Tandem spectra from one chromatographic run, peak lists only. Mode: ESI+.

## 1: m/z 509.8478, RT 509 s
-----
127.0355, 4;
133.0871, 6;
142.0591, 3;
144.0775, 4;
156.0678, 3;
166.0878, 4;
177.1123, 5;
188.1011, 3;
243.1163, 3;
289.1603, 4;
333.1889, 5;
377.2167, 4;
381.1872, 3;
421.2301, 4;
507.3294, 100;
508.3339, 44
-----

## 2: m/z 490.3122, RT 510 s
-----
133.0856, 6;
144.0771, 5;
166.0901, 3;
169.1928, 3;
177.1129, 3;
289.1635, 8;
333.1874, 6;
345.2307, 3;
375.1984, 3;
377.2191, 6;
451.1999, 5;
481.2605, 3;
487.3069, 5;
490.3114, 100
-----

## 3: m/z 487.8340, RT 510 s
-----
133.0860, 34;
144.0746, 63;
165.0915, 18;
166.0912, 18;
177.1115, 100;
188.1041, 20;
289.1616, 42;
309.2742, 19;
333.1912, 41;
354.3327, 20;
375.2010, 29;
377.2101, 24;
419.2249, 21;
463.2550, 16;
481.2623, 22
-----

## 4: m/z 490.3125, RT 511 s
-----
133.0846, 5;
144.0774, 11;
166.0895, 4;
177.1096, 8;
289.1649, 6;
333.1932, 6;
487.3059, 7;
487.8060, 5;
490.3115, 100
-----

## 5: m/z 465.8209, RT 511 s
-----
133.0870, 8;
144.0754, 11;
177.1132, 9;
186.0854, 3;
199.0929, 3;
221.1393, 6;
240.1078, 3;
289.1646, 6;
333.1875, 10;
337.1610, 5;
375.2005, 3;
377.1982, 9;
378.2021, 3;
393.2048, 3;
421.2450, 3;
463.3040, 100;
464.3053, 48
-----

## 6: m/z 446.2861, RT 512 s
-----
133.0871, 5;
166.0871, 5;
177.1111, 9;
283.2598, 18;
284.2664, 5;
289.1619, 4;
437.2345, 4;
443.2780, 8;
443.7761, 7;
446.2853, 100
-----

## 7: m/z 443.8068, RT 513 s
-----
117.0894, 15;
133.0874, 27;
144.0779, 27;
177.1105, 56;
221.1421, 22;
277.0954, 19;
283.2623, 100;
284.2664, 21;
287.1440, 16;
289.1602, 24;
310.3080, 15;
315.1815, 16;
333.1895, 31;
377.2046, 15;
421.7604, 16;
437.2286, 16
-----

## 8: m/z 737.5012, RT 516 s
-----
133.0870, 1;
737.5016, 100
-----

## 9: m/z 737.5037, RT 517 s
-----
737.3102, 1;
737.5024, 100
-----

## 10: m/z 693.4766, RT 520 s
-----
693.4753, 100
-----

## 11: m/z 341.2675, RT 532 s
-----
341.2672, 100
-----

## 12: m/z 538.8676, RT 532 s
-----
133.0859, 67;
144.0747, 40;
166.0882, 19;
177.1118, 41;
215.1279, 66;
221.1397, 32;
283.2636, 100;
333.1890, 20;
340.3288, 23;
377.2071, 41;
400.2789, 17;
419.2253, 20
-----

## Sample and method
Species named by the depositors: Homo sapiens
Mass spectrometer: maXis
This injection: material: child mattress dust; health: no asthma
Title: Mattress Dust
Keywords: asthma
MassIVE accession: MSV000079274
